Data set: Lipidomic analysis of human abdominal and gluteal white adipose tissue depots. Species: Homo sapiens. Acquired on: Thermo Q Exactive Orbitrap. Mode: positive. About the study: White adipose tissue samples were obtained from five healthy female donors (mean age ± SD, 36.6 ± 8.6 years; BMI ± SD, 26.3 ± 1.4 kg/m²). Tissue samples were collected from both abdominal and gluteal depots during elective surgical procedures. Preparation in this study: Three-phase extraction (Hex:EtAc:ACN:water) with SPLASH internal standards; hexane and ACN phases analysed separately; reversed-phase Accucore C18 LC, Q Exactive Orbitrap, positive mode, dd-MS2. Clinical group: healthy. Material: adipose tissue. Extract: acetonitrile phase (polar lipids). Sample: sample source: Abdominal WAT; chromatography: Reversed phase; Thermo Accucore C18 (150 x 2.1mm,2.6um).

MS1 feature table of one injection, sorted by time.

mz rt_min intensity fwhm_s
263.0820 28.09 9.6e4 387
566.5713 28.14 5.9e4 50
311.2950 28.14 5.5e4 21
314.2777 28.18 1.2e5 965
429.8442 28.18 1.1e5 573
592.5423 28.18 9.6e4 672
266.8501 28.18 6.8e4 103
363.1722 28.18 6.8e4 172
504.3207 28.18 5.8e4 16
846.4861 28.23 6.7e4 157
486.3797 28.23 6.4e4 19
341.0941 28.23 6.1e4 35
567.8934 28.23 5.6e4 21
411.1729 28.27 1.5e5 789
538.8006 28.27 1.3e5 377
287.2222 28.27 1.1e5 813
267.2323 28.27 7.9e4 183
550.5116 28.27 5.9e4 42
337.2739 28.27 5.7e4 24
457.2758 28.27 5.4e4 24
251.0007 28.32 2.6e5 706
263.2374 28.32 1.5e5 1420
252.1892 28.32 1.2e5 1291
672.5264 28.32 6.8e4 125
342.2640 28.32 5.8e4 27
518.3701 28.32 5.7e4 32
528.7716 28.32 5.6e4 21
330.0090 28.36 1.4e5 557
680.5837 28.36 7.1e4 133
504.3911 28.36 7.1e4 135
325.2928 28.36 6.9e4 61
280.1629 28.40 2.5e5 773
475.3106 28.40 9.1e4 518
282.2797 28.40 7.8e4 263
353.2307 28.40 6.2e4 93
461.3657 28.40 5.6e4 19
335.2211 28.45 8.8e4 547
752.6405 28.45 7.0e4 19
559.5164 28.45 6.5e4 29
329.1600 28.45 6.3e4 19
